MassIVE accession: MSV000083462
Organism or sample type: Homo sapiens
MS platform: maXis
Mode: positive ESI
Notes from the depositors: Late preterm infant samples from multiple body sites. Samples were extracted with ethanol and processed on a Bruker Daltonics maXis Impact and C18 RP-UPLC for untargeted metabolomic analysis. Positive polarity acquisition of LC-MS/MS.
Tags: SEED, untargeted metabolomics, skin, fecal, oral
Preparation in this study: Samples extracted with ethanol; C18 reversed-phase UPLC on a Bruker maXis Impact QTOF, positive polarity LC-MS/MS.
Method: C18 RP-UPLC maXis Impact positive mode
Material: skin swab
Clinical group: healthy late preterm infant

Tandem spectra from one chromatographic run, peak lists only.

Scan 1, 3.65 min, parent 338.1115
(105.035,0.21); (131.085,0.17); (137.062,0.29); (141.059,0.29); (145.102,0.18)
(149.059,0.22); (163.114,0.31); (169.054,0.21); (170.061,1.00); (267.155,0.36)
(307.155,0.22); (336.151,0.23); (336.193,0.40); (338.110,0.55)

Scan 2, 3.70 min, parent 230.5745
(77.041,0.04); (95.052,0.12); (105.036,0.97); (106.040,0.09); (149.062,0.48)
(150.064,0.08); (160.994,0.16); (163.030,0.08); (179.004,0.38); (181.040,0.06)
(197.014,0.65); (198.018,0.06); (215.025,1.00); (216.028,0.09)

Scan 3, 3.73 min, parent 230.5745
(77.041,0.07); (95.051,0.11); (105.036,0.85); (106.038,0.10); (149.062,0.43)
(150.066,0.06); (160.992,0.09); (163.028,0.06); (179.004,0.37); (181.039,0.06)
(197.015,0.60); (198.017,0.04); (215.025,1.00); (216.029,0.11)

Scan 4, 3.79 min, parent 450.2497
(105.035,0.05); (133.086,0.11); (149.061,0.09); (177.115,0.07); (207.105,0.04)
(233.081,0.15); (239.132,0.05); (285.068,0.04); (301.095,0.05); (425.228,0.06)
(447.243,0.34); (447.744,0.19); (448.243,0.05); (450.251,1.00)

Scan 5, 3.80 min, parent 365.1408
(105.034,0.11); (123.080,0.09); (125.097,0.10); (150.066,0.10); (197.015,0.16)
(233.120,0.09); (249.150,0.12); (251.128,1.00); (285.077,0.10); (293.136,0.13)
(309.173,0.10); (349.201,0.74); (363.185,0.48); (365.142,0.73)

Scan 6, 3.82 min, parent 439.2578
(105.034,0.07); (133.086,0.05); (181.050,0.04); (231.105,0.05); (233.081,1.00)
(234.084,0.07); (235.094,0.03); (263.083,0.04); (285.071,0.04); (299.125,0.03)
(421.224,0.04); (436.249,0.03); (437.217,0.17); (437.258,0.28)

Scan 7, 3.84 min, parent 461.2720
(89.062,0.17); (109.065,0.07); (133.087,0.29); (144.081,0.08); (177.115,0.18)
(233.082,1.00); (234.085,0.21); (235.091,0.07); (249.119,0.07); (249.149,0.34)
(251.132,0.11); (251.164,0.17); (263.125,0.07); (459.245,0.07)

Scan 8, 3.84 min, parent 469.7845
(89.060,0.25); (102.069,0.08); (133.088,0.42); (177.117,0.16); (196.091,0.11)
(215.027,0.08); (233.080,0.25); (261.110,0.17); (263.130,0.11); (447.242,0.10)
(449.254,0.20); (451.275,0.09); (467.266,1.00); (468.267,0.25)

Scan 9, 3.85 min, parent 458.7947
(89.061,0.12); (133.087,0.23); (149.062,0.10); (153.087,0.06); (215.025,0.05)
(233.081,1.00); (234.083,0.11); (249.151,0.25); (251.132,0.06); (251.167,0.08)
(289.109,0.05); (361.159,0.05); (421.163,0.05); (457.234,0.07)

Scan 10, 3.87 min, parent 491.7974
(89.061,0.72); (102.070,0.28); (133.088,1.00); (151.077,0.21); (177.112,0.52)
(233.085,0.29); (265.145,0.40); (277.105,0.19); (279.128,0.22); (281.173,0.37)
(301.099,0.31); (469.253,0.24); (489.244,0.19); (489.275,0.23)

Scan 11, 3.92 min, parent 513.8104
(89.062,0.46); (127.042,0.21); (133.087,0.64); (133.102,0.49); (135.119,0.42)
(137.099,0.67); (144.075,0.21); (145.052,0.22); (175.152,0.23); (177.113,0.34)
(191.145,0.76); (193.163,0.35); (211.173,0.32); (305.141,1.00)

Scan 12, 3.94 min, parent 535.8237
(89.061,0.84); (102.069,0.18); (133.087,1.00); (134.091,0.19); (144.079,0.59)
(166.085,0.18); (177.116,0.92); (233.075,0.17); (267.159,0.17); (277.109,0.21)
(307.149,0.23); (323.154,0.18); (337.111,0.37); (533.284,0.20)

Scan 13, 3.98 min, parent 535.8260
(89.062,0.52); (102.068,0.22); (111.079,0.16); (124.077,0.20); (133.088,1.00)
(144.079,0.32); (155.105,0.18); (166.090,0.21); (177.113,0.35); (243.094,0.18)
(261.107,0.19); (337.111,0.53); (533.275,0.25); (533.302,0.19)

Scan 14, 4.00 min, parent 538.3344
(87.048,0.19); (89.060,0.39); (102.071,0.16); (133.088,1.00); (155.101,0.19)
(233.085,0.19); (243.095,0.42); (261.107,0.92); (277.101,0.35); (337.111,0.83)
(355.138,0.16); (535.297,0.73); (535.801,0.19); (536.300,0.38)

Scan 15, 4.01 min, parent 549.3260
(89.062,0.04); (133.087,0.11); (177.115,0.05); (221.140,0.02); (233.083,0.14)
(234.085,0.02); (337.108,1.00); (338.111,0.21); (339.112,0.03); (365.147,0.02)
(547.251,0.03)

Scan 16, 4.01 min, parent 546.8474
(89.061,0.04); (133.087,0.09); (144.077,0.03); (177.114,0.03); (233.083,0.14)
(249.148,0.03); (321.173,0.03); (335.149,0.02); (335.187,0.03); (337.052,0.03)
(337.109,1.00); (338.113,0.20); (339.119,0.03); (545.296,0.04)

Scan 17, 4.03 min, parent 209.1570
(77.041,0.06); (91.057,0.08); (93.071,0.04); (95.051,0.11); (99.048,0.07)
(105.035,1.00); (109.063,0.06); (149.061,0.54)

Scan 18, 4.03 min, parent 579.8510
(89.062,0.56); (131.074,0.16); (133.086,0.93); (144.079,0.49); (166.096,0.21)
(177.117,0.58); (265.146,0.33); (267.158,1.00); (268.161,0.15); (337.110,0.73)
(338.102,0.21); (351.183,0.17); (365.140,0.30); (577.340,0.22)

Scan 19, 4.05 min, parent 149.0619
(77.040,0.13); (95.052,0.19); (103.056,0.10); (105.036,1.00); (106.037,0.05)
(149.061,0.17)

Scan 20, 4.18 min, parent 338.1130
(105.037,0.37); (135.083,0.21); (145.108,0.27); (147.082,0.20); (149.060,0.19)
(149.098,0.36); (153.095,0.22); (161.096,0.32); (215.031,0.21); (301.150,0.20)
(335.195,0.19); (336.189,0.52); (338.113,1.00)

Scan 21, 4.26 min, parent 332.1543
(105.036,0.23); (149.062,1.00); (150.065,0.09); (209.121,0.04)

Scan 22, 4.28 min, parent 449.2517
(97.103,0.33); (123.082,0.28); (125.100,0.37); (127.075,0.27); (139.077,1.00)
(151.077,0.33); (167.070,0.37); (227.130,0.74); (233.088,0.25); (245.140,0.69)
(335.153,0.32); (335.187,0.56); (433.259,0.41); (447.236,0.83)

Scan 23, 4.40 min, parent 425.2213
(125.099,0.11); (147.082,0.06); (152.995,0.06); (180.992,0.17); (199.100,0.08)
(209.077,0.06); (217.115,0.06); (227.130,0.13); (245.143,0.08); (351.219,0.07)
(422.232,0.09); (423.208,0.32); (423.242,0.37); (425.223,1.00)

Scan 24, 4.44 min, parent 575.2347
(261.114,0.28); (262.117,0.06); (335.189,0.04); (337.110,1.00); (338.112,0.20)
(339.113,0.02); (365.140,0.08); (366.146,0.02)

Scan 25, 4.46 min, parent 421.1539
(111.082,0.02); (125.064,0.02); (135.086,0.02); (167.107,0.02); (180.995,0.05)
(191.109,0.02); (247.098,0.02); (261.116,0.02); (269.181,0.05); (335.187,0.02)
(387.213,0.02); (419.207,0.06); (419.251,0.15); (421.154,1.00)

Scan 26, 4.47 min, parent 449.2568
(119.089,0.06); (121.068,0.06); (137.100,0.06); (179.108,0.08); (209.124,0.06)
(233.079,0.09); (257.078,0.06); (275.118,0.06); (335.185,0.17); (393.230,0.18)
(431.254,0.10); (433.266,0.10); (447.241,0.32); (449.259,1.00)

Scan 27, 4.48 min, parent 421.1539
(149.135,0.03); (151.114,0.03); (163.117,0.03); (177.130,0.04); (180.991,0.03)
(195.138,0.02); (229.146,0.07); (261.112,0.04); (269.173,0.04); (270.183,0.02)
(277.220,0.03); (279.160,0.03); (419.249,0.34); (421.154,1.00)

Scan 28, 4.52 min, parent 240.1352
(77.041,0.02); (95.051,0.06); (105.036,1.00); (106.039,0.11); (163.078,0.28)
(164.081,0.03)

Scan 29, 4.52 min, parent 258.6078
(77.041,0.04); (95.052,0.04); (105.036,1.00); (106.039,0.12); (160.993,0.05)
(163.078,0.46); (164.081,0.08); (179.004,0.13); (197.016,0.25); (198.018,0.03)
(211.031,0.04); (215.026,0.48); (216.030,0.05); (233.036,0.03)

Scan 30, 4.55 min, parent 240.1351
(77.041,0.02); (95.052,0.06); (105.036,1.00); (106.039,0.10); (163.078,0.25)
(164.081,0.04)

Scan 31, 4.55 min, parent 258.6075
(95.052,0.04); (105.036,1.00); (106.039,0.14); (133.019,0.03); (151.032,0.03)
(160.993,0.03); (163.078,0.54); (164.079,0.09); (179.001,0.09); (191.063,0.03)
(197.016,0.28); (211.034,0.04); (215.027,0.33); (233.035,0.03)

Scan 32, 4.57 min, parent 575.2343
(261.114,0.47); (262.117,0.07); (335.190,0.02); (337.110,1.00); (338.114,0.20)
(339.119,0.02)

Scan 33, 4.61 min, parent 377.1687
(105.036,0.16); (145.073,0.07); (179.005,0.17); (191.062,0.08); (197.016,0.35)
(197.087,0.13); (206.091,0.11); (209.072,0.13); (215.027,0.55); (258.106,1.00)
(277.079,0.09); (295.091,0.40); (296.094,0.07); (313.100,0.26)

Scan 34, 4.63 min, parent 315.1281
(105.036,0.36); (106.038,0.03); (149.062,1.00); (150.065,0.10)

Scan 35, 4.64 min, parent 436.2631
(125.098,0.37); (157.090,0.29); (171.101,0.26); (175.102,0.27); (189.116,0.36)
(213.117,1.00); (227.131,0.87); (231.127,0.46); (245.145,0.83); (319.160,0.22)
(383.209,0.28); (401.219,0.50); (433.233,0.30); (434.264,0.20)

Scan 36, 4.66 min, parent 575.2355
(261.114,0.58); (262.116,0.09); (335.189,0.03); (337.110,1.00); (337.167,0.02)
(338.114,0.21); (339.116,0.03)

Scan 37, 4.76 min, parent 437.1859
(133.102,0.02); (175.115,0.09); (235.139,0.14); (236.138,0.04); (317.141,0.05)
(377.163,0.17); (378.165,0.02); (417.264,0.03); (434.267,0.03); (435.171,1.00)
(435.251,0.18); (435.281,0.27); (437.182,0.11)

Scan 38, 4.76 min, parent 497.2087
(117.073,0.04); (131.089,0.05); (175.113,0.08); (257.119,0.05); (259.099,0.60)
(260.102,0.08); (261.115,1.00); (262.118,0.12); (317.140,0.08); (377.164,0.19)
(437.187,0.28); (495.266,0.08); (495.311,0.05); (497.208,0.28)

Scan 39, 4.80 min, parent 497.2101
(117.073,0.08); (175.115,0.10); (259.100,0.27); (261.114,1.00); (262.119,0.11)
(317.140,0.10); (377.164,0.14); (437.186,0.40); (438.189,0.09); (494.286,0.12)
(495.232,0.08); (495.266,0.12); (495.301,0.09); (497.210,0.32)

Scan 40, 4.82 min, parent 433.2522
(83.089,0.07); (97.103,0.19); (107.088,0.12); (125.099,0.49); (143.109,0.07)
(171.104,0.23); (189.115,0.49); (227.131,0.81); (228.134,0.10); (235.134,0.07)
(245.143,1.00); (246.147,0.17); (397.231,0.13); (415.237,0.13)

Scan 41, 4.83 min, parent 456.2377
(125.098,0.15); (149.065,0.10); (171.104,0.15); (211.097,0.47); (245.143,0.22)
(247.096,0.08); (261.115,0.14); (263.086,0.08); (267.125,0.47); (268.124,0.08)
(453.224,0.10); (453.288,0.23); (454.278,0.09); (456.236,1.00)

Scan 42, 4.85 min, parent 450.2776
(97.104,0.14); (125.099,0.34); (171.104,0.17); (189.116,0.38); (190.119,0.05)
(227.131,1.00); (228.136,0.12); (245.143,0.63); (246.146,0.08); (397.230,0.19)
(398.233,0.06); (415.241,0.23); (416.245,0.11); (447.247,0.08)

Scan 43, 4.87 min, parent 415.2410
(83.089,0.21); (97.103,0.57); (107.089,0.16); (125.099,1.00); (126.103,0.08)
(135.083,0.08); (149.062,0.08); (153.094,0.12); (171.105,0.26); (189.116,0.39)
(190.118,0.06); (227.132,0.41); (228.137,0.09); (415.238,0.33)

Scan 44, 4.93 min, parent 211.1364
(77.041,0.06); (91.057,0.08); (95.052,0.15); (105.036,1.00); (105.073,0.06)
(106.035,0.05); (107.052,0.10); (145.030,0.06); (149.061,0.46); (150.065,0.07)

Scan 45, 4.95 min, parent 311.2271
(81.072,0.06); (105.036,0.38); (105.073,0.11); (123.084,0.07); (131.091,0.10)
(133.101,0.08); (135.119,0.08); (139.114,0.10); (149.062,1.00); (149.098,0.07)
(161.098,0.06); (163.114,0.06); (165.097,0.09); (235.088,0.10)

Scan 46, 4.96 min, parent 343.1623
(95.050,0.05); (105.036,1.00); (106.039,0.07); (111.081,0.05); (125.098,0.05)
(135.081,0.05); (135.120,0.04); (147.084,0.05); (163.078,0.75); (163.114,0.07)
(164.080,0.13); (193.125,0.06); (209.123,0.04); (247.087,0.05)

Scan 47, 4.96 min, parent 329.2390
(97.104,0.06); (105.037,0.28); (109.102,0.06); (123.083,0.05); (125.101,0.08)
(139.114,0.07); (147.118,0.05); (149.062,1.00); (157.124,0.06); (175.115,0.06)
(193.126,0.15); (211.138,0.15); (223.138,0.05); (293.216,0.16)

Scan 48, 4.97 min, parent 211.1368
(81.038,0.05); (83.052,0.09); (95.053,0.12); (105.036,1.00); (105.073,0.12)
(106.044,0.06); (109.067,0.06); (129.071,0.06); (149.063,0.42)

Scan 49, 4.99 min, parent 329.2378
(95.088,0.06); (97.103,0.06); (105.036,0.33); (107.088,0.08); (109.104,0.07)
(119.089,0.09); (121.106,0.07); (139.113,0.10); (149.062,1.00); (155.110,0.12)
(157.123,0.13); (193.126,0.13); (211.137,0.11); (293.218,0.20)

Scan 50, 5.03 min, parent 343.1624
(105.037,1.00); (106.039,0.18); (107.089,0.07); (125.060,0.06); (137.100,0.07)
(149.059,0.08); (163.079,0.85); (164.084,0.10); (205.130,0.08)

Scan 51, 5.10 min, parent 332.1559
(105.037,0.22); (121.031,0.24); (122.035,0.03); (149.063,1.00); (150.066,0.10)
(165.057,0.18); (166.061,0.03)

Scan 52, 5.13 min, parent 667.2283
(337.112,0.52); (337.203,0.03); (338.114,0.11); (351.222,0.03); (353.107,1.00)
(353.237,0.04); (354.111,0.20); (355.113,0.02); (371.183,0.02); (665.360,0.03)

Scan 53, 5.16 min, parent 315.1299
(105.036,0.42); (106.039,0.03); (149.063,1.00); (150.066,0.11)

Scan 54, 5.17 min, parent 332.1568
(105.036,0.25); (121.031,0.16); (149.063,1.00); (150.068,0.08); (165.060,0.12)

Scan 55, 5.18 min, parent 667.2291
(335.192,0.06); (337.112,0.58); (338.115,0.11); (349.204,0.06); (351.174,0.04)
(351.215,0.09); (353.107,1.00); (353.240,0.09); (354.112,0.21); (365.142,0.03)
(622.042,0.03); (665.338,0.04); (665.379,0.05); (665.428,0.04)

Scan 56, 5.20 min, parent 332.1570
(105.036,0.22); (106.039,0.02); (121.032,0.13); (149.063,1.00); (150.066,0.08)
(165.059,0.26); (166.063,0.03)

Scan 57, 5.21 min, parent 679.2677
(335.189,0.05); (337.113,0.56); (338.114,0.11); (349.202,0.07); (351.222,0.04)
(353.107,0.72); (354.112,0.07); (365.143,1.00); (365.203,0.04); (365.233,0.04)
(366.147,0.18); (367.146,0.03); (367.193,0.04); (677.396,0.06)

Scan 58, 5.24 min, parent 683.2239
(337.112,0.29); (338.114,0.18); (351.189,0.05); (351.224,0.04); (353.108,1.00)
(353.206,0.10); (354.112,0.26); (365.143,0.40); (366.148,0.37); (367.154,0.07)
(369.102,0.04); (387.181,0.11); (387.215,0.10); (681.350,0.04)

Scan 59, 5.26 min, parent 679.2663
(335.187,0.07); (337.112,0.61); (337.194,0.05); (338.114,0.17); (351.221,0.05)
(353.109,0.11); (353.200,0.07); (365.145,1.00); (365.198,0.10); (366.149,0.31)
(367.150,0.07); (387.178,0.10); (677.366,0.08); (677.400,0.07)

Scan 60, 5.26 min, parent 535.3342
(184.076,0.09); (227.143,0.06); (261.110,0.07); (295.160,0.07); (335.188,0.06)
(337.114,0.08); (349.204,0.06); (377.205,0.06); (393.239,0.12); (419.241,0.07)
(477.291,0.10); (532.300,0.06); (533.317,1.00); (535.335,0.64)

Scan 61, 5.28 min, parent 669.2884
(227.147,0.22); (309.152,0.06); (337.111,0.39); (338.119,0.08); (353.107,0.32)
(353.196,0.06); (369.172,0.10); (429.197,0.12); (489.218,0.19); (549.241,0.32)
(550.241,0.11); (609.265,0.53); (610.270,0.18); (669.288,1.00)

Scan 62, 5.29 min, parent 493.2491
(109.104,0.03); (113.099,0.02); (149.099,0.03); (193.084,0.03); (249.113,0.11)
(490.267,0.02); (490.337,0.02); (491.273,0.11); (491.309,0.17); (493.251,1.00)

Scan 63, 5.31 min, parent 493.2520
(123.085,0.04); (141.092,0.04); (207.140,0.05); (215.029,0.04); (247.099,0.04)
(249.119,0.08); (267.048,0.04); (490.300,0.05); (491.281,0.19); (493.251,1.00)

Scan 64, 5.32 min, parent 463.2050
(119.082,0.03); (121.105,0.03); (217.042,0.03); (227.139,0.03); (233.081,0.05)
(347.117,0.22); (348.122,0.05); (365.175,0.03); (460.254,0.05); (461.200,0.04)
(461.259,0.10); (461.298,0.06); (463.204,1.00)

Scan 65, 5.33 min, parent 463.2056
(111.083,0.03); (149.059,0.03); (155.109,0.03); (227.137,0.03); (233.083,0.03)
(347.121,0.26); (348.120,0.04); (351.181,0.03); (461.224,0.04); (461.266,0.16)
(463.204,1.00)

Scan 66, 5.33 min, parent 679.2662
(337.114,0.56); (338.117,0.10); (349.204,0.03); (365.144,1.00); (365.206,0.04)
(365.237,0.03); (366.146,0.21); (366.203,0.03); (367.120,0.03); (367.156,0.04)
(367.214,0.04); (387.182,0.04); (415.241,0.03); (677.367,0.04)

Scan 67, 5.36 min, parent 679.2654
(227.134,0.03); (337.113,0.47); (338.115,0.11); (349.207,0.04); (365.078,0.03)
(365.145,1.00); (365.200,0.08); (365.240,0.03); (366.150,0.21); (367.150,0.04)
(367.186,0.04); (387.179,0.03); (677.327,0.04); (677.398,0.07)

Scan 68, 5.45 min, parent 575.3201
(125.101,0.16); (171.109,0.14); (189.117,0.19); (213.116,0.17); (227.132,0.66)
(261.116,0.78); (262.118,0.18); (337.112,1.00); (338.116,0.30); (365.146,0.30)
(369.203,0.14); (383.218,0.14); (387.211,0.29); (573.318,0.14)

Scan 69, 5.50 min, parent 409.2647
(163.121,0.05); (257.046,0.04); (406.240,0.04); (407.251,0.13); (409.267,1.00)

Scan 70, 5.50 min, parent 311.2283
(81.070,0.05); (93.073,0.05); (105.037,0.45); (105.074,0.11); (107.087,0.05)
(111.085,0.05); (121.104,0.08); (147.094,0.05); (149.062,1.00); (149.098,0.09)
(163.117,0.06); (177.133,0.05); (179.108,0.06); (309.212,0.08)

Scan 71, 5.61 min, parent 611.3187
(189.117,0.02); (211.100,0.04); (213.118,0.02); (227.134,0.03); (337.113,0.04)
(365.143,0.02); (367.180,0.01); (423.209,0.16); (424.211,0.03); (437.225,0.09)
(438.222,0.03); (609.309,0.03); (609.352,0.04); (611.317,1.00)

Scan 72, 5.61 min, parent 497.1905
(127.118,0.04); (157.094,0.03); (161.139,0.03); (163.116,0.04); (233.083,0.12)
(261.116,0.11); (263.085,0.04); (381.103,0.16); (415.251,0.03); (494.295,0.07)
(494.339,0.06); (495.299,0.12); (497.190,1.00)

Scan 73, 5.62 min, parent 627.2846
(213.115,0.21); (227.133,0.40); (245.077,0.14); (263.086,0.21); (401.159,0.13)
(439.175,0.60); (440.180,0.13); (453.191,0.24); (457.187,0.38); (471.205,0.21)
(624.050,0.42); (625.049,0.11); (625.333,0.11); (627.282,1.00)

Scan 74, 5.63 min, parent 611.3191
(197.082,0.04); (211.099,0.05); (227.133,0.03); (337.112,0.05); (365.145,0.02)
(401.229,0.03); (423.145,0.02); (423.210,0.23); (424.210,0.05); (425.212,0.02)
(437.225,0.08); (438.224,0.02); (609.335,0.09); (611.319,1.00)

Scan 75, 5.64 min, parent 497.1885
(125.098,0.01); (149.061,0.01); (233.083,0.19); (234.086,0.02); (261.116,0.03)
(381.054,0.01); (381.103,0.14); (382.107,0.05); (495.247,0.01); (495.300,0.04)
(497.190,1.00)

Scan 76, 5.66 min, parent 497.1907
(149.062,0.01); (233.084,0.30); (234.087,0.04); (261.115,0.03); (277.074,0.02)
(305.107,0.01); (381.105,0.32); (382.105,0.06); (383.108,0.01); (494.288,0.01)
(494.321,0.01); (495.248,0.01); (495.309,0.02); (497.191,1.00)

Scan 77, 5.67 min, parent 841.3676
(221.137,0.03); (279.183,0.04); (339.204,0.07); (340.209,0.02); (355.224,0.02)
(399.226,0.02); (601.275,0.03); (661.296,0.05); (721.321,0.11); (722.325,0.04)
(781.344,0.34); (782.349,0.09); (783.353,0.04); (841.367,1.00)

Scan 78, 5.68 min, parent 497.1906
(129.056,0.05); (136.085,0.01); (153.094,0.02); (163.078,0.02); (233.084,0.20)
(234.087,0.03); (261.116,0.03); (277.074,0.12); (278.076,0.04); (375.149,0.04)
(381.104,0.18); (382.110,0.03); (495.317,0.04); (497.190,1.00)

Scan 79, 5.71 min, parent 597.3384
(125.099,0.04); (183.103,0.03); (189.118,0.03); (211.102,0.03); (227.133,0.08)
(337.113,0.02); (351.205,0.02); (387.250,0.03); (409.229,0.18); (410.232,0.04)
(413.233,0.02); (437.226,0.08); (595.358,0.19); (597.340,1.00)

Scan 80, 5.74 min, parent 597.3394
(125.099,0.07); (189.112,0.04); (211.098,0.07); (227.132,0.17); (279.165,0.05)
(337.115,0.10); (387.245,0.04); (409.230,0.19); (437.224,0.11); (438.231,0.04)
(583.329,0.04); (594.352,0.07); (595.359,0.60); (597.339,1.00)

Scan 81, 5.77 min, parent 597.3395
(227.134,0.11); (263.080,0.04); (283.148,0.05); (337.112,0.10); (337.235,0.04)
(338.115,0.04); (407.077,0.04); (409.227,0.17); (410.228,0.04); (414.351,0.04)
(437.221,0.07); (594.326,0.05); (595.358,0.43); (597.340,1.00)

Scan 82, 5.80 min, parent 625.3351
(211.099,0.03); (393.978,0.02); (437.224,0.10); (438.229,0.03); (455.999,0.02)
(476.006,0.03); (478.002,0.05); (540.018,0.11); (541.023,0.02); (558.030,0.04)
(622.044,1.00); (623.047,0.26); (625.335,0.40)

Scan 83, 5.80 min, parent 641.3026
(125.102,0.06); (227.132,0.58); (245.076,0.15); (263.089,0.30); (301.105,0.11)
(337.115,0.09); (415.173,0.13); (453.191,0.80); (454.195,0.22); (471.202,0.38)
(472.209,0.12); (638.380,0.05); (639.355,0.12); (641.301,1.00)

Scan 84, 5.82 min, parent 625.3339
(437.227,0.06); (456.000,0.02); (476.006,0.03); (478.001,0.04); (540.019,0.10)
(541.022,0.02); (558.029,0.04); (622.044,1.00); (623.047,0.25); (625.335,0.22)

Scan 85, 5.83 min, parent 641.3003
(125.101,0.10); (227.134,0.56); (245.073,0.09); (263.088,0.14); (335.227,0.14)
(337.109,0.08); (415.173,0.09); (453.189,0.93); (454.192,0.14); (471.201,0.49)
(472.203,0.12); (639.312,0.09); (639.356,0.12); (641.300,1.00)

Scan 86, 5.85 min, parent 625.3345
(393.977,0.02); (413.988,0.02); (415.981,0.02); (437.225,0.03); (455.997,0.02)
(476.005,0.02); (478.001,0.05); (540.018,0.11); (541.025,0.02); (558.029,0.04)
(622.044,1.00); (623.047,0.26); (625.336,0.13)

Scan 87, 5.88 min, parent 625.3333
(437.227,0.03); (455.998,0.02); (476.006,0.03); (478.002,0.04); (540.020,0.11)
(541.023,0.02); (558.032,0.04); (622.044,1.00); (623.047,0.26); (625.335,0.10)

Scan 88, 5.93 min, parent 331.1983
(93.072,0.04); (95.088,0.04); (105.036,0.29); (106.041,0.03); (149.022,0.03)
(149.064,1.00); (150.066,0.14); (197.013,0.03); (215.030,0.04); (229.080,0.03)
(247.094,0.05); (331.196,0.10)

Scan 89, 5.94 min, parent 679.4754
(335.228,0.06); (337.114,0.60); (338.118,0.16); (363.129,0.03); (363.223,0.03)
(365.145,1.00); (365.208,0.06); (365.240,0.11); (366.148,0.28); (367.159,0.05)
(367.220,0.09); (677.403,0.04); (677.451,0.05); (679.479,0.40)

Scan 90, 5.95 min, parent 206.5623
(56.972,0.07); (77.042,0.07); (95.053,0.21); (105.037,1.00); (106.043,0.06)
(150.987,0.08); (160.996,0.20); (165.997,0.08); (179.006,0.38); (197.018,0.90)
(202.023,0.10)

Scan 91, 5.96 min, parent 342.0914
(105.037,1.00); (106.040,0.10); (149.063,0.85); (150.067,0.08); (150.987,0.20)
(163.081,0.12); (169.000,0.07); (194.979,0.05); (195.015,0.15); (212.989,0.21)
(231.001,0.06); (239.006,0.23); (265.019,0.07); (283.034,0.27)
